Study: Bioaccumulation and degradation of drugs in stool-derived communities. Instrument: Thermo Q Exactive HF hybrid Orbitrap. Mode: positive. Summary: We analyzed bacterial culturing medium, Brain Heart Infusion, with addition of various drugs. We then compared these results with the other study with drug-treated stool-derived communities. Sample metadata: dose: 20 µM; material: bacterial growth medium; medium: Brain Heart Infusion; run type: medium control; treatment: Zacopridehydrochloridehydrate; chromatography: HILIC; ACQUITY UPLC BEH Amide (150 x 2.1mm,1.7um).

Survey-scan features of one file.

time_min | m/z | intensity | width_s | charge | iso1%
2.78 | 303.1453 | 9.7e5 | 2 | - | -
2.78 | 170.1652 | 9.4e5 | 2 | - | -
2.78 | 334.1437 | 8.6e5 | 2 | - | -
2.78 | 408.1976 | 7.5e5 | 5 | - | -
2.78 | 454.1933 | 7.2e5 | 2 | - | -
2.78 | 377.1750 | 5.7e5 | 2 | - | -
2.78 | 241.1296 | 5.4e5 | 3 | - | -
2.78 | 368.1460 | 4.8e5 | 2 | - | -
2.79 | 230.1862 | 4.7e6 | 2 | - | -
2.79 | 259.1073 | 4.2e6 | 2 | - | -
2.79 | 340.1979 | 4.1e6 | 3 | 1 | 17
2.79 | 389.2033 | 3.2e6 | 2 | - | -
2.79 | 263.1063 | 2.8e6 | 2 | - | -
2.79 | 274.0920 | 2.3e6 | 3 | - | -
2.79 | 519.2290 | 1.8e6 | 2 | - | -
2.79 | 198.1237 | 1.7e6 | 2 | - | -
2.79 | 328.6937 | 1.5e6 | 3 | 2 | 39
2.79 | 265.0850 | 1.4e6 | 3 | - | -
2.79 | 361.1982 | 1.3e6 | 3 | - | -
2.79 | 543.2545 | 9.7e5 | 2 | - | -
2.79 | 327.1662 | 8.0e5 | 6 | - | -
2.79 | 333.1655 | 7.4e5 | 2 | - | -
2.79 | 136.0618 | 5.6e5 | 5 | - | -
2.79 | 502.3229 | 4.9e5 | 3 | - | -
2.79 | 184.0734 | 3.5e6 | 3 | - | -
2.79 | 656.3802 | 3.0e6 | 3 | 1 | 33
2.79 | 545.3074 | 2.8e6 | 2 | - | -
2.79 | 125.0001 | 2.7e6 | 2 | - | -
2.79 | 256.9529 | 2.1e6 | 1 | - | -
2.79 | 259.2751 | 2.1e6 | 1 | - | -
2.79 | 252.1708 | 2.0e6 | 3 | - | -
2.79 | 64.7776 | 1.3e6 | 2 | - | -
2.79 | 423.2601 | 1.1e6 | 2 | - | -
2.79 | 433.1927 | 1.0e6 | 3 | - | -
2.79 | 64.7787 | 9.6e5 | 3 | - | -
2.79 | 296.0660 | 9.4e5 | 2 | - | -
2.79 | 693.2492 | 8.0e5 | 2 | - | -
2.79 | 573.2875 | 7.9e5 | 3 | - | -
2.79 | 98.9846 | 7.6e5 | 2 | - | -
2.79 | 390.7522 | 5.2e5 | 2 | - | -
2.80 | 477.2194 | 1.8e6 | 2 | 1 | 31
2.80 | 551.2867 | 1.4e6 | 2 | - | -
2.80 | 83.0608 | 1.3e6 | 2 | - | -
2.80 | 608.2960 | 1.3e6 | 2 | - | -
2.80 | 650.3668 | 1.2e6 | 2 | - | -
2.80 | 523.2263 | 9.0e5 | 2 | - | -
2.80 | 467.2616 | 9.0e5 | 3 | - | -
2.80 | 442.2775 | 6.7e5 | 7 | - | -
2.80 | 303.1549 | 6.1e5 | 3 | - | -
2.80 | 302.5212 | 6.1e5 | 4 | - | -
2.80 | 316.1631 | 5.3e5 | 3 | - | -
2.80 | 404.2141 | 5.1e5 | 7 | - | -
2.80 | 89.0601 | 5.0e5 | 5 | - | -
2.81 | 359.2653 | 4.3e6 | 5 | - | -
2.81 | 109.0690 | 2.9e6 | 2 | - | -
2.81 | 333.1919 | 2.8e6 | 3 | - | -
2.81 | 431.2137 | 2.4e6 | 7 | - | -
2.81 | 325.0430 | 2.0e6 | 2 | - | -
2.81 | 329.1822 | 1.8e6 | 3 | - | -
2.81 | 289.1507 | 1.6e6 | 4 | - | -
2.81 | 440.2252 | 1.3e6 | 2 | - | -
2.81 | 192.0866 | 1.2e6 | 5 | - | -
2.81 | 61.0316 | 1.1e6 | 2 | - | -
2.81 | 780.4972 | 1.1e6 | 3 | - | -
2.81 | 292.1503 | 9.3e5 | 4 | - | -
2.81 | 423.2357 | 8.4e5 | 7 | - | -
2.81 | 430.2771 | 7.5e5 | 5 | - | -
2.81 | 61.0326 | 7.4e5 | 2 | - | -
2.81 | 297.1078 | 7.0e5 | 2 | - | -
2.81 | 415.2266 | 6.9e5 | 3 | - | -
2.81 | 213.0159 | 6.6e5 | 2 | - | -
2.81 | 424.2192 | 6.5e5 | 4 | - | -
2.81 | 460.3129 | 6.0e5 | 8 | - | -
2.81 | 65.0495 | 5.9e5 | 3 | - | -
2.81 | 456.2927 | 5.7e5 | 4 | - | -
2.81 | 656.3252 | 5.3e5 | 3 | - | -
2.81 | 241.6577 | 5.3e5 | 3 | - | -
2.81 | 437.2508 | 3.5e6 | 5 | - | -
2.81 | 362.1556 | 2.8e6 | 2 | - | -
2.81 | 588.2985 | 1.7e6 | 2 | - | -
2.81 | 274.1397 | 1.5e6 | 5 | - | -
2.81 | 227.1028 | 1.3e6 | 3 | - | -
2.81 | 398.2038 | 1.2e6 | 3 | - | -
2.81 | 390.1982 | 9.6e5 | 1 | - | -
2.81 | 239.1391 | 8.4e5 | 4 | - | -
2.81 | 226.1550 | 8.1e5 | 4 | - | -
2.81 | 245.1261 | 7.6e5 | 2 | - | -
2.81 | 63.2034 | 6.2e5 | 2 | - | -
2.81 | 598.3920 | 6.1e5 | 1 | - | -
2.81 | 296.1599 | 6.0e5 | 1 | - | -
2.81 | 72.0499 | 5.9e5 | 5 | - | -
2.81 | 239.1505 | 5.4e5 | 3 | - | -
2.82 | 319.1401 | 2.8e6 | 2 | - | -
2.82 | 385.1291 | 2.7e6 | 2 | - | -
2.82 | 302.1348 | 1.9e6 | 3 | - | -
2.82 | 199.0826 | 1.7e6 | 2 | - | -
2.82 | 436.2403 | 1.5e6 | 2 | - | -
2.82 | 134.0578 | 1.2e6 | 2 | - | -
2.82 | 248.1240 | 1.2e6 | 3 | - | -
2.82 | 299.1002 | 9.9e5 | 2 | - | -
2.82 | 155.0427 | 8.6e5 | 2 | - | -
2.82 | 359.1561 | 7.9e5 | 1 | - | -
2.82 | 391.1821 | 7.4e5 | 5 | - | -
2.82 | 65.0485 | 7.4e5 | 5 | - | -
2.82 | 230.1500 | 7.3e5 | 2 | - | -
2.82 | 156.0769 | 7.3e5 | 4 | - | -
2.82 | 377.2029 | 7.0e5 | 3 | - | -
2.82 | 70.0292 | 6.8e5 | 4 | - | -
2.82 | 346.1612 | 6.0e5 | 2 | - | -
2.82 | 243.1703 | 5.9e5 | 2 | - | -
2.82 | 457.2404 | 5.4e5 | 9 | - | -
2.82 | 261.1938 | 5.1e5 | 5 | - | -
2.82 | 72.0511 | 5.1e5 | 5 | - | -
2.82 | 631.3232 | 4.0e6 | 2 | 1 | 33
2.82 | 151.0793 | 2.5e6 | 2 | - | -
2.82 | 201.0871 | 2.3e6 | 2 | - | -
2.82 | 620.2772 | 2.0e6 | 2 | - | -
2.82 | 275.1250 | 1.9e6 | 2 | - | -
2.82 | 149.0575 | 1.5e6 | 2 | - | -
2.82 | 428.2865 | 1.5e6 | 4 | - | -
2.82 | 162.0761 | 1.4e6 | 4 | - | -
2.82 | 453.2454 | 1.2e6 | 4 | - | -
2.82 | 387.1992 | 9.7e5 | 2 | - | -
2.82 | 531.2771 | 9.6e5 | 3 | - | -
2.82 | 150.0761 | 7.6e5 | 2 | - | -
2.82 | 504.2297 | 7.1e5 | 2 | - | -
2.82 | 395.2287 | 7.0e5 | 5 | - | -
2.82 | 171.0764 | 6.8e5 | 2 | - | -
2.82 | 367.1716 | 5.9e5 | 2 | - | -
2.82 | 509.2723 | 5.6e5 | 2 | - | -
2.82 | 85.0288 | 5.5e5 | 3 | - | -
2.82 | 483.2567 | 4.3e5 | 4 | - | -
2.82 | 354.2025 | 4.2e5 | 2 | - | -
2.83 | 359.2403 | 3.7e6 | 5 | 1 | 20
2.83 | 188.1757 | 3.7e6 | 2 | 1 | 10
2.83 | 389.2506 | 3.0e6 | 3 | 1 | 25
2.83 | 678.3206 | 1.8e6 | 2 | 1 | 46
2.83 | 343.1724 | 1.6e6 | 2 | - | -
2.83 | 402.2712 | 1.2e6 | 3 | - | -
2.83 | 189.0870 | 1.2e6 | 2 | - | -
2.83 | 393.2246 | 1.0e6 | 2 | - | -
2.83 | 370.2084 | 8.8e5 | 8 | - | -
2.83 | 131.0340 | 7.4e5 | 2 | - | -
2.83 | 422.2399 | 7.2e5 | 1 | - | -
2.83 | 446.2975 | 4.4e5 | 4 | - | -
2.84 | 301.1507 | 3.4e6 | 2 | 1 | 13
2.84 | 566.2936 | 2.6e6 | 2 | 1 | 29
2.84 | 238.1550 | 2.5e6 | 3 | 1 | 15
2.84 | 283.6503 | 1.9e6 | 2 | 2 | 34
2.84 | 373.2558 | 1.4e6 | 3 | - | -
2.84 | 359.1923 | 1.2e6 | 2 | - | -
2.84 | 354.2136 | 1.1e6 | 2 | - | -
2.84 | 218.1863 | 9.1e5 | 2 | - | -
2.84 | 186.1237 | 8.0e5 | 3 | - | -
2.84 | 228.1707 | 7.2e5 | 2 | - | -
2.84 | 371.2404 | 7.0e5 | 3 | - | -
2.84 | 388.2189 | 6.6e5 | 2 | - | -
2.84 | 254.1501 | 5.6e5 | 3 | - | -
2.84 | 326.1823 | 4.5e6 | 2 | 1 | 18
2.84 | 203.1391 | 4.0e6 | 2 | - | -
2.84 | 204.0980 | 3.0e6 | 2 | - | -
2.84 | 282.1183 | 2.9e6 | 4 | - | -
2.84 | 364.1536 | 1.9e6 | 2 | - | -
2.84 | 458.2243 | 1.8e6 | 3 | 1 | 18
2.84 | 131.1292 | 1.8e6 | 2 | - | -
2.84 | 212.1394 | 1.5e6 | 2 | - | -
2.84 | 415.1938 | 1.5e6 | 2 | - | -
2.84 | 388.2558 | 1.4e6 | 8 | - | -
2.84 | 198.0526 | 1.4e6 | 2 | - | -
2.84 | 447.2274 | 1.3e6 | 2 | 2 | 47
2.84 | 379.2087 | 1.2e6 | 3 | - | -
2.84 | 408.2340 | 1.1e6 | 3 | - | -
2.84 | 365.2185 | 8.5e5 | 3 | - | -
2.84 | 99.3034 | 5.5e5 | 2 | - | -
2.84 | 238.0452 | 5.3e5 | 2 | - | -
2.84 | 113.0712 | 4.5e5 | 3 | - | -
2.84 | 189.1234 | 4.2e5 | 4 | - | -
2.84 | 99.3054 | 4.0e5 | 2 | - | -
2.84 | 480.2580 | 3.4e5 | 3 | - | -
2.84 | 338.1377 | 3.2e5 | 2 | - | -
2.85 | 552.2301 | 4.3e6 | 2 | 1 | 30
2.85 | 170.0924 | 3.9e6 | 2 | - | -
2.85 | 454.3024 | 3.0e6 | 3 | 1 | 30
2.85 | 274.2124 | 2.8e6 | 2 | 1 | 13
2.85 | 713.4190 | 2.4e6 | 2 | 1 | 38
2.85 | 227.6548 | 1.8e6 | 3 | 2 | 29
2.85 | 511.2506 | 1.4e6 | 3 | 1 | 27
2.85 | 211.1077 | 1.3e6 | 2 | - | -
2.85 | 446.2252 | 9.8e5 | 2 | - | -
2.85 | 164.1289 | 7.2e5 | 2 | - | -
2.85 | 385.2196 | 6.9e5 | 2 | - | -
2.85 | 374.2037 | 6.5e5 | 3 | - | -
2.85 | 460.2338 | 5.6e5 | 2 | - | -
2.85 | 395.7447 | 5.5e5 | 2 | - | -
2.85 | 172.1206 | 5.5e5 | 4 | - | -
2.85 | 458.2973 | 5.0e5 | 4 | - | -
2.85 | 649.8635 | 4.7e5 | 2 | - | -
2.85 | 264.1687 | 4.7e5 | 2 | - | -
2.85 | 253.1112 | 4.2e5 | 6 | - | -
2.85 | 272.1240 | 3.9e5 | 3 | - | -
2.85 | 173.0210 | 3.7e5 | 2 | - | -
2.85 | 411.2351 | 3.6e5 | 2 | - | -
2.85 | 231.1703 | 3.3e5 | 8 | - | -
2.86 | 290.1346 | 4.4e6 | 3 | 1 | 10
2.86 | 644.3071 | 4.3e6 | 2 | 1 | 35
2.86 | 341.2183 | 2.6e6 | 2 | - | -
2.86 | 723.3647 | 2.5e6 | 2 | 3 | 113
2.86 | 315.1660 | 1.7e6 | 2 | - | -
2.86 | 213.1710 | 1.4e6 | 2 | - | -
2.86 | 450.2565 | 1.3e6 | 3 | - | -
2.86 | 351.2028 | 1.1e6 | 3 | - | -
2.86 | 533.2677 | 9.1e5 | 2 | 2 | 55
2.86 | 372.1878 | 8.1e5 | 5 | - | -
2.86 | 131.3327 | 7.5e5 | 2 | - | -
2.86 | 157.1335 | 6.2e5 | 3 | - | -
2.86 | 131.3358 | 5.2e5 | 2 | - | -
2.86 | 272.1968 | 5.1e5 | 4 | - | -
2.86 | 260.1606 | 4.2e5 | 4 | - | -
2.86 | 757.3737 | 4.1e5 | 3 | - | -
2.86 | 451.2296 | 4.1e5 | 3 | - | -
2.86 | 558.2887 | 3.3e5 | 2 | - | -
2.86 | 340.2230 | 3.3e5 | 2 | - | -
2.86 | 334.1608 | 4.0e6 | 2 | 1 | 16
2.86 | 463.2036 | 2.2e6 | 3 | 1 | 17
2.86 | 387.1873 | 2.0e6 | 2 | - | -
2.86 | 234.0973 | 1.9e6 | 5 | - | -
2.86 | 348.0704 | 1.6e6 | 2 | - | -
2.86 | 443.2178 | 1.6e6 | 2 | 2 | 57
2.86 | 502.2985 | 1.3e6 | 2 | - | -
2.86 | 278.1348 | 1.3e6 | 4 | - | -
2.86 | 519.2929 | 1.2e6 | 2 | 1 | 42
2.86 | 319.1499 | 1.1e6 | 2 | - | -
2.86 | 287.1170 | 9.3e5 | 2 | - | -
2.86 | 428.2140 | 8.8e5 | 4 | - | -
2.86 | 679.6843 | 8.5e5 | 3 | 3 | 141
2.86 | 432.2817 | 6.6e5 | 3 | - | -
2.86 | 434.2242 | 4.8e5 | 3 | - | -
2.86 | 356.7215 | 4.7e5 | 2 | - | -
2.86 | 167.0896 | 4.7e5 | 8 | - | -
2.86 | 251.6529 | 4.4e5 | 3 | - | -
2.86 | 473.3085 | 3.7e5 | 3 | - | -
2.86 | 283.1219 | 3.6e5 | 3 | - | -
2.87 | 252.1078 | 3.9e6 | 5 | - | -
2.87 | 416.2140 | 3.1e6 | 2 | 1 | 16
2.87 | 661.3310 | 2.6e6 | 3 | 3 | 105
2.87 | 428.2618 | 2.5e6 | 2 | 1 | 19
2.87 | 600.2987 | 2.4e6 | 2 | 1 | 39
2.87 | 442.7475 | 2.1e6 | 2 | 2 | 56
2.87 | 365.1053 | 1.3e6 | 2 | - | -
2.87 | 559.2717 | 1.1e6 | 2 | - | -
2.87 | 198.0873 | 1.0e6 | 4 | - | -
2.87 | 358.1720 | 9.9e5 | 4 | - | -
2.87 | 288.2277 | 9.8e5 | 2 | - | -
2.87 | 214.6344 | 8.5e5 | 2 | - | -
2.87 | 409.2199 | 8.2e5 | 4 | - | -
2.87 | 403.1822 | 8.1e5 | 3 | - | -
2.87 | 300.1665 | 7.3e5 | 2 | - | -
2.87 | 409.2441 | 7.2e5 | 2 | - | -
2.87 | 507.2689 | 7.1e5 | 2 | 2 | 43
2.87 | 352.7265 | 6.4e5 | 3 | - | -
2.87 | 596.3763 | 6.0e5 | 2 | - | -
2.87 | 373.1834 | 5.6e5 | 2 | - | -
2.87 | 268.1655 | 5.5e5 | 4 | - | -
2.87 | 325.1130 | 5.3e5 | 2 | - | -
2.87 | 529.3346 | 5.2e5 | 2 | - | -
2.87 | 405.7814 | 5.2e5 | 2 | - | -
2.87 | 488.2832 | 5.0e5 | 4 | - | -
2.87 | 103.1232 | 4.6e5 | 2 | - | -
2.87 | 423.2224 | 4.2e5 | 4 | - | -
2.87 | 669.3577 | 4.1e5 | 2 | - | -
2.87 | 223.0747 | 4.0e5 | 3 | - | -
2.87 | 326.1449 | 3.8e5 | 4 | - | -
2.87 | 332.1454 | 3.7e5 | 6 | - | -
2.87 | 377.1974 | 3.4e5 | 2 | - | -
2.88 | 405.1980 | 3.4e6 | 3 | 1 | 20
2.88 | 418.2659 | 1.9e6 | 3 | 1 | 18
2.88 | 724.3151 | 1.3e6 | 2 | 1 | 38
2.88 | 267.1009 | 1.1e6 | 2 | - | -
2.88 | 444.2813 | 1.1e6 | 4 | - | -
2.88 | 381.2132 | 8.8e5 | 3 | - | -
2.88 | 318.1298 | 7.2e5 | 5 | - | -
2.88 | 250.1656 | 6.9e5 | 2 | - | -
2.88 | 515.3187 | 5.1e5 | 2 | - | -
2.88 | 278.6762 | 4.4e5 | 2 | - | -
2.88 | 369.2497 | 4.4e6 | 2 | 1 | 21
2.88 | 414.2711 | 3.7e6 | 2 | 1 | 22
2.88 | 185.1285 | 3.5e6 | 2 | - | -
2.88 | 375.2353 | 2.9e6 | 3 | 1 | 17
2.88 | 373.2446 | 2.9e6 | 3 | - | -
2.88 | 294.1672 | 2.3e6 | 2 | - | -
2.88 | 400.2553 | 1.8e6 | 2 | - | -
2.88 | 187.1259 | 1.5e6 | 3 | - | -
2.88 | 111.5591 | 1.2e6 | 2 | - | -
2.88 | 384.1878 | 1.2e6 | 4 | - | -
2.88 | 435.2080 | 1.2e6 | 2 | - | -
2.88 | 398.2037 | 1.1e6 | 3 | - | -
2.88 | 419.1770 | 9.6e5 | 3 | - | -
2.88 | 111.5615 | 9.0e5 | 2 | - | -
2.88 | 626.3874 | 8.3e5 | 2 | - | -
2.88 | 174.1601 | 8.3e5 | 3 | - | -
2.88 | 422.7352 | 7.1e5 | 2 | - | -
2.88 | 421.1925 | 6.1e5 | 3 | - | -
2.88 | 485.2348 | 6.0e5 | 4 | - | -
2.88 | 318.2025 | 5.8e5 | 4 | - | -
2.88 | 349.1902 | 5.2e5 | 2 | - | -
2.88 | 313.6972 | 4.7e5 | 2 | - | -
2.89 | 549.3033 | 4.4e6 | 2 | 1 | 27
2.89 | 357.2496 | 4.2e6 | 2 | 1 | 17
2.89 | 179.1284 | 3.6e6 | 2 | 2 | 19
2.89 | 443.7426 | 3.2e6 | 3 | 2 | 42
2.89 | 88.0395 | 2.9e6 | 2 | - | -
2.89 | 422.2502 | 2.6e6 | 3 | 1 | 15
2.89 | 360.6874 | 2.4e6 | 3 | 2 | 42
2.89 | 402.2461 | 2.1e6 | 4 | 1 | 24
2.89 | 416.2616 | 1.7e6 | 3 | - | -
2.89 | 617.6510 | 1.3e6 | 2 | 3 | 147
2.89 | 589.2828 | 1.3e6 | 2 | - | -
2.89 | 546.2401 | 1.3e6 | 2 | 1 | 35
2.89 | 343.2341 | 1.3e6 | 4 | - | -
2.89 | 425.7247 | 1.2e6 | 2 | 2 | 53
2.89 | 489.2303 | 9.5e5 | 4 | - | -
2.89 | 147.5873 | 8.6e5 | 3 | - | -
2.89 | 521.2764 | 7.9e5 | 2 | 2 | 74
2.89 | 61.5447 | 6.5e5 | 3 | - | -
2.89 | 547.2904 | 6.1e5 | 2 | - | -
2.89 | 68.5461 | 6.0e5 | 2 | - | -
2.89 | 460.2754 | 5.9e5 | 3 | - | -
2.89 | 474.2673 | 5.7e5 | 6 | - | -
2.89 | 318.6769 | 5.6e5 | 2 | - | -
2.89 | 229.1546 | 5.3e5 | 3 | - | -
2.89 | 325.0432 | 5.2e5 | 2 | - | -
2.89 | 61.5456 | 4.7e5 | 3 | - | -
2.89 | 486.2919 | 4.4e5 | 3 | - | -
2.89 | 474.2918 | 4.3e5 | 5 | - | -
2.89 | 68.5472 | 4.3e5 | 2 | - | -
2.89 | 499.2992 | 4.2e5 | 4 | - | -
2.89 | 260.1435 | 4.2e5 | 3 | - | -
2.89 | 295.0960 | 4.1e5 | 2 | - | -
2.89 | 182.9852 | 3.6e5 | 4 | - | -
2.89 | 469.2405 | 3.3e5 | 2 | - | -
2.90 | 679.3528 | 4.4e6 | 2 | 1 | 36
2.90 | 205.0819 | 4.4e6 | 4 | 1 | 7
2.90 | 331.2089 | 4.0e6 | 2 | 1 | 12
2.90 | 189.1346 | 3.1e6 | 2 | - | -
2.90 | 382.6861 | 2.9e6 | 2 | 2 | 38
2.90 | 345.1769 | 2.3e6 | 2 | - | -
2.90 | 180.0866 | 2.3e6 | 2 | - | -
2.90 | 348.1403 | 2.3e6 | 2 | - | -
2.90 | 374.2395 | 2.1e6 | 6 | - | -
2.90 | 275.1552 | 2.1e6 | 2 | 2 | 24
2.90 | 312.1670 | 1.5e6 | 2 | - | -
2.90 | 472.2898 | 1.4e6 | 2 | - | -
2.90 | 462.2195 | 1.3e6 | 3 | - | -
2.90 | 225.1236 | 1.3e6 | 2 | - | -
2.90 | 412.2191 | 1.2e6 | 2 | - | -
2.90 | 455.2249 | 9.4e5 | 3 | - | -
2.90 | 504.2489 | 9.4e5 | 2 | - | -
2.90 | 413.7629 | 9.3e5 | 2 | - | -
2.90 | 476.1611 | 8.8e5 | 2 | - | -
2.90 | 489.2769 | 8.6e5 | 2 | - | -
2.90 | 764.3649 | 8.1e5 | 2 | - | -
2.90 | 522.2665 | 8.0e5 | 3 | - | -
2.90 | 386.2035 | 7.4e5 | 2 | - | -
2.90 | 188.1394 | 7.2e5 | 2 | - | -
2.90 | 224.1394 | 5.6e5 | 3 | - | -
2.90 | 224.6229 | 4.9e5 | 2 | - | -
2.90 | 363.2006 | 4.9e5 | 2 | - | -
2.90 | 612.3718 | 4.9e5 | 2 | - | -
2.90 | 328.6900 | 3.6e5 | 2 | - | -
2.90 | 437.2139 | 3.5e5 | 2 | - | -
2.90 | 338.1823 | 3.6e6 | 2 | - | -
2.90 | 163.0714 | 3.1e6 | 2 | - | -
2.90 | 74.0241 | 2.6e6 | 2 | - | -
2.90 | 201.0870 | 1.8e6 | 2 | - | -
2.90 | 631.2758 | 1.4e6 | 2 | 1 | 36
2.90 | 485.7723 | 1.0e6 | 2 | 2 | 47
2.90 | 306.1296 | 7.6e5 | 4 | - | -
2.90 | 802.4456 | 7.5e5 | 2 | 1 | 54
2.90 | 368.6975 | 7.5e5 | 2 | 2 | 67
2.90 | 187.0714 | 7.3e5 | 3 | - | -
2.90 | 406.1820 | 7.3e5 | 2 | - | -
2.90 | 263.6346 | 6.6e5 | 3 | - | -
2.90 | 257.1608 | 6.6e5 | 3 | - | -
2.90 | 275.1351 | 5.9e5 | 3 | - | -
2.90 | 523.2250 | 5.9e5 | 2 | - | -
2.90 | 323.1449 | 5.8e5 | 4 | - | -
2.90 | 370.1724 | 5.8e5 | 2 | - | -
2.90 | 401.1783 | 5.6e5 | 3 | - | -
2.90 | 621.8184 | 4.5e5 | 2 | 2 | 81
2.90 | 240.0971 | 4.1e5 | 3 | - | -
2.90 | 725.3593 | 4.1e5 | 3 | - | -
2.90 | 306.6896 | 4.0e5 | 3 | - | -
2.90 | 135.0419 | 3.8e5 | 2 | - | -
2.90 | 418.1929 | 3.4e5 | 6 | - | -
2.90 | 346.2087 | 3.4e5 | 4 | - | -
2.90 | 365.1829 | 3.3e5 | 2 | - | -
2.91 | 328.1062 | 3.9e6 | 2 | 1 | 17
2.91 | 310.1762 | 3.8e6 | 2 | 1 | 16
2.91 | 178.0710 | 3.8e6 | 2 | - | -
2.91 | 259.1400 | 3.2e6 | 4 | - | -
